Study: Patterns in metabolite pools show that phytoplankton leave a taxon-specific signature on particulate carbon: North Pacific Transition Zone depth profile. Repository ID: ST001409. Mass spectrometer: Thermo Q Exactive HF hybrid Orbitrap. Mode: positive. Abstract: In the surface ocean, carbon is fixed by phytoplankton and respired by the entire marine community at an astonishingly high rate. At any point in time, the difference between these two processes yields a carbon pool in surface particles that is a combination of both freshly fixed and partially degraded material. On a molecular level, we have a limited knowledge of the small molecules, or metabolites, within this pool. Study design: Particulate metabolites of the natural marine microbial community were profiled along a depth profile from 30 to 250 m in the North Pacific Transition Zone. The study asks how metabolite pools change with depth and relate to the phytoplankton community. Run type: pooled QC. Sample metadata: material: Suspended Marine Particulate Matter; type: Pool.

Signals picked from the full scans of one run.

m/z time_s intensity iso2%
61.029 2 2.2e6 -
124.087 5 2.7e7 -
102.092 5 2.6e7 -
98.072 5 1.2e7 -
74.061 5 4.3e6 -
75.056 5 3.6e6 -
100.076 5 3.2e6 -
87.056 5 2.6e6 -
109.076 5 1.9e6 -
70.066 5 1.6e6 -
122.071 5 1.5e6 -
60.045 5 1.3e6 -
68.050 5 1.1e6 -
81.045 5 9.4e5 -
86.061 5 7.1e5 -
96.056 5 6.2e5 -
116.071 5 6.0e5 -
118.065 5 5.5e5 -
163.098 5 3.9e5 -
72.045 5 2.9e5 -
126.092 5 2.6e5 -
93.022 5 2.3e5 -
84.081 6 2.2e7 -
84.056 6 8.6e6 -
99.056 6 3.1e6 -
112.051 6 1.5e6 -
80.050 6 1.4e6 -
128.954 8 1.9e8 1
234.918 8 4.2e7 1
274.910 8 2.9e7 1
74.097 8 2.8e7 -
168.946 8 2.3e7 -
340.882 8 1.5e7 -
318.900 8 1.0e7 -
296.918 8 9.1e6 -
526.883 8 8.7e6 3
380.900 8 8.0e6 2
380.875 8 7.9e6 -
446.846 8 5.3e6 -
402.882 8 5.3e6 2
548.865 8 4.7e6 -
464.883 8 4.5e6 -
610.866 8 4.0e6 -
632.848 8 3.9e6 -
486.865 8 3.8e6 -
424.864 8 3.5e6 -
358.918 8 3.4e6 -
694.848 8 3.3e6 -
716.830 8 3.1e6 -
72.081 8 2.7e6 -
212.936 8 2.6e6 -
486.839 8 2.5e6 -
800.812 8 2.5e6 -
442.901 8 2.4e6 -
552.811 8 2.4e6 -
88.076 8 2.4e6 -
570.847 8 2.3e6 -
778.830 8 2.1e6 -
292.876 8 1.9e6 -
654.830 8 1.8e6 -
508.847 8 1.5e6 -
184.889 8 1.4e6 -
676.812 8 1.2e6 -
592.829 8 1.1e6 -
224.881 8 1.1e6 -
530.829 8 1.1e6 -
758.821 8 9.7e5 -
290.853 8 9.5e5 -
314.903 8 8.9e5 -
862.813 8 8.4e5 -
738.812 8 8.4e5 -
789.821 8 8.1e5 -
884.794 8 8.1e5 -
332.869 8 8.0e5 -
398.841 8 7.5e5 -
226.905 8 7.3e5 -
614.811 8 7.3e5 -
747.830 8 7.2e5 -
80.948 8 7.2e5 -
822.794 8 6.6e5 -
358.893 8 6.6e5 -
636.793 8 6.6e5 -
698.795 8 6.4e5 -
592.803 8 6.3e5 -
842.803 8 6.2e5 -
294.873 8 6.2e5 -
116.107 8 6.0e5 -
658.775 8 6.0e5 -
769.812 8 6.0e5 -
330.846 8 5.8e5 -
811.803 8 5.1e5 -
801.312 8 5.1e5 -
831.813 8 4.9e5 -
354.877 8 4.9e5 -
420.867 8 4.6e5 -
873.805 8 4.3e5 -
500.860 8 4.3e5 -
120.940 8 4.2e5 -
186.912 8 4.2e5 -
759.321 8 4.1e5 -
270.894 8 4.0e5 -
98.097 8 3.9e5 -
760.794 8 3.5e5 -
782.776 8 3.5e5 -
438.859 8 3.2e5 -
853.795 8 3.2e5 -
376.859 8 3.2e5 -
584.843 8 3.2e5 -
780.800 8 2.9e5 -
668.825 8 2.7e5 -
522.842 8 2.7e5 -
720.776 8 2.6e5 -
64.016 8 2.5e7 -
208.939 8 2.1e6 -
252.928 8 1.9e6 -
90.092 8 7.4e5 -
104.009 11 5.5e5 -
147.998 11 3.7e5 -
60.082 11 2.3e5 -
106.972 12 1.6e6 -
402.016 12 2.5e5 -
105.043 14 4.2e6 -
231.116 16 3.7e5 -
214.090 17 2.7e6 4
94.066 17 9.9e5 -
118.065 17 7.2e5 -
109.076 19 4.7e5 -
108.081 23 2.4e5 -
88.076 29 8.7e5 -
272.970 32 3.4e5 -
252.025 32 2.9e5 -
166.975 32 2.9e5 -
296.053 34 3.9e5 -
92.037 37 3.6e5 -
405.200 37 2.9e5 -
88.076 41 7.7e5 -
362.023 41 3.8e5 -
96.064 57 3.3e5 -
88.076 60 6.3e5 -
256.059 62 4.7e5 -
212.033 81 5.7e5 -
313.996 84 2.4e5 -
339.253 100 2.5e5 -
217.107 104 2.3e5 -
99.092 112 6.6e5 -
388.254 114 2.6e5 -
190.032 115 3.9e5 -
207.059 115 2.3e5 -
344.228 117 3.8e5 -
300.202 120 3.7e5 -
192.160 121 2.4e5 -
123.092 122 3.1e5 -
244.191 122 2.4e5 -
226.180 122 2.4e5 -
239.149 124 4.9e5 -
256.176 124 2.5e5 -
253.191 127 2.7e5 -
322.848 128 2.5e5 -
114.092 129 1.5e6 -
324.846 129 3.7e5 -
226.144 129 2.9e5 -
186.113 129 2.5e5 -
195.123 130 1.5e6 -
212.149 130 2.9e5 -
84.064 133 4.2e5 -
119.086 133 3.1e5 -
181.026 133 2.8e5 -
91.055 133 2.5e5 -
183.102 134 6.7e5 -
165.091 134 4.3e5 -
202.180 134 4.0e5 -
218.139 134 2.5e5 -
239.176 136 1.9e6 -
223.094 136 5.4e5 -
210.160 136 3.4e5 -
227.176 136 2.7e5 -
182.118 137 2.7e6 -
132.102 137 2.1e6 -
151.097 137 1.8e6 -
168.123 137 1.2e6 -
166.098 137 4.0e5 -
173.079 137 3.1e5 -
124.087 137 7.1e6 2
125.082 137 2.1e6 19
206.139 137 1.2e6 -
100.076 137 9.4e5 -
239.139 137 9.0e5 -
165.114 137 8.2e5 6
200.128 137 7.4e5 -
247.167 137 7.0e5 -
153.074 137 5.9e5 -
315.301 137 2.3e5 -
167.093 137 2.3e5 -
98.072 138 1.1e6 -
111.056 138 5.7e5 -
185.100 138 2.4e5 -
110.072 139 8.3e5 -
109.076 139 6.0e5 -
95.061 140 7.9e6 -
112.087 140 4.1e6 -
234.077 140 3.3e6 -
101.071 140 2.8e6 -
125.071 140 1.6e6 -
90.092 140 8.7e5 -
226.107 140 2.8e5 -
140.082 140 2.7e5 -
284.149 140 2.6e5 -
225.207 140 2.4e5 -
88.076 141 5.8e5 -
123.056 161 2.5e5 -
101.071 178 1.3e6 -
84.064 188 4.4e5 -
144.982 199 1.1e7 -
146.980 199 5.3e6 -
442.869 199 2.6e5 -
233.915 202 5.2e6 -
235.913 202 4.6e6 22
353.936 202 2.3e6 -
355.934 202 1.0e6 -
324.846 202 7.5e5 -
322.848 202 5.5e5 -
145.986 202 5.2e5 -
326.844 202 3.0e5 -
111.092 215 3.7e5 -
150.113 221 4.2e5 10
171.084 223 4.8e6 -
153.074 223 2.7e6 -
154.077 223 2.4e5 -
172.091 225 2.6e5 -
121.040 227 7.5e5 -
125.082 229 5.2e5 -
139.050 230 5.9e5 -
126.066 232 1.1e6 -
125.082 232 5.2e5 -
188.958 243 3.2e5 -
190.957 243 2.9e5 -
326.844 261 3.1e5 -
442.869 261 2.5e5 -
233.915 261 4.9e6 -
235.913 261 4.4e6 22
353.936 261 2.2e6 -
324.846 261 6.4e5 -
124.039 261 4.0e5 -
355.934 267 9.7e5 -
322.848 267 4.6e5 -
84.064 270 4.5e5 -
88.076 271 4.7e5 -
292.014 271 3.6e5 -
268.104 271 9.7e5 -
265.004 275 5.4e5 -
214.065 278 6.3e5 6
136.062 289 2.9e6 -
268.014 309 5.7e5 -
116.144 316 2.2e6 -
282.279 317 3.2e5 -
312.041 321 9.0e5 -
154.053 321 3.1e5 -
296.045 321 2.4e5 -
83.061 329 9.3e6 -
338.342 333 4.2e5 -
400.244 333 4.1e5 -
383.218 333 3.5e5 -
276.196 333 2.4e5 -
138.055 334 5.9e7 -
94.066 335 5.7e5 -
118.123 337 2.7e5 -
174.022 338 5.7e5 -
181.102 346 2.9e5 -
130.159 353 3.9e5 -
120.081 360 6.2e5 -
166.086 362 9.1e5 -
97.077 377 4.8e5 -
98.072 382 3.9e5 -
239.139 384 4.9e5 -
232.118 385 1.3e6 -
124.087 386 1.8e6 -
125.071 386 8.8e5 -
125.082 387 6.1e5 -
150.078 390 2.8e5 -
144.102 403 2.8e6 -
137.046 404 1.6e6 -
77.073 411 4.5e5 -
285.145 413 2.8e6 3
401.125 413 1.5e6 -
179.024 413 3.6e5 -
490.058 413 3.4e5 -
429.005 413 3.2e5 -
326.056 413 3.0e5 -
267.957 413 2.3e5 -
76.076 414 1.2e8 -
151.144 414 1.2e7 -
88.076 414 4.7e5 -
184.064 416 2.7e5 -
112.051 421 5.0e6 -
157.097 425 8.8e5 -
90.092 425 7.9e5 -
88.076 425 5.0e5 -
111.056 426 5.2e5 -
132.102 427 2.4e6 -
106.087 427 1.2e6 -
96.064 427 4.4e5 -
361.161 427 3.5e5 -
160.097 427 2.4e5 -
88.076 429 4.5e5 -
152.071 431 7.8e5 -
130.086 432 3.2e5 -
61.040 433 9.4e5 -
186.124 435 1.3e6 -
104.071 435 1.3e6 -
126.066 436 1.4e6 -
179.005 437 4.0e5 -
213.123 438 4.0e5 -
113.091 443 2.5e5 -
109.076 445 5.5e5 -
118.086 446 3.7e8 -
235.165 446 3.0e5 -
322.848 446 2.8e5 -
86.097 447 4.1e5 -
130.159 447 3.8e5 -
117.756 447 3.7e5 -
118.419 447 3.6e5 -
128.082 447 2.9e5 -
119.084 448 1.4e6 -
84.064 449 4.5e5 -
118.154 449 4.1e5 -
140.068 449 3.1e5 -
326.844 449 2.5e5 -
141.066 450 2.4e6 -
324.846 450 3.8e5 -
118.018 450 2.5e5 -
204.123 451 1.2e6 -
656.253 451 5.2e5 -
445.165 452 1.8e6 -
133.099 452 3.7e5 -
103.956 457 2.3e5 -
61.040 458 1.1e6 -
153.077 458 9.9e5 -
150.058 458 6.4e5 28
136.051 459 2.3e5 -
126.103 469 3.0e5 -
144.982 470 1.3e7 -
146.980 470 5.8e6 -
128.954 470 3.2e6 -
64.016 470 1.4e6 -
62.982 470 7.9e5 -
99.056 470 7.7e5 -
98.072 470 6.6e5 -
105.043 470 6.4e5 -
102.067 470 2.8e5 -
87.092 470 2.5e5 -
299.160 471 3.0e5 -
139.143 472 2.3e5 -
141.031 474 3.3e5 -
160.097 474 2.3e5 -
137.046 475 3.8e5 -
231.134 475 2.8e5 -
138.055 480 3.3e7 -
84.064 482 4.3e5 -
205.097 483 2.6e5 -
171.113 488 4.4e6 -
176.128 488 8.4e5 -
61.040 489 1.2e6 -
148.097 492 1.2e6 3
347.145 492 1.2e6 3
112.051 492 5.2e5 -
333.169 492 3.8e5 -
244.093 492 2.7e5 -
147.984 492 2.7e5 -
122.081 493 1.5e6 -
128.954 494 8.5e5 -
97.077 495 5.8e5 -
145.986 495 5.7e5 -
125.082 495 4.2e5 -
423.183 495 7.6e5 -
175.108 495 5.6e5 -
143.082 497 5.4e6 -
129.102 499 3.6e5 -
172.116 500 4.2e5 -
125.108 500 2.9e5 -
176.092 501 2.4e5 -
213.094 501 2.2e5 -
152.057 505 6.7e6 -
162.113 505 5.1e6 1
104.071 505 2.4e6 -
157.097 505 6.2e5 -
174.039 505 5.8e5 -
123.028 506 5.0e5 -
241.030 509 2.8e5 -
285.145 510 4.5e5 -
168.069 511 7.5e5 -
214.091 512 2.6e6 -
275.091 512 3.2e5 -
121.032 513 2.2e7 4
213.099 513 3.8e6 -
236.149 513 2.0e6 2
212.095 515 5.4e7 -
273.148 515 1.1e6 -
139.050 515 7.3e5 -
194.085 515 4.9e5 -
213.094 515 2.5e5 -
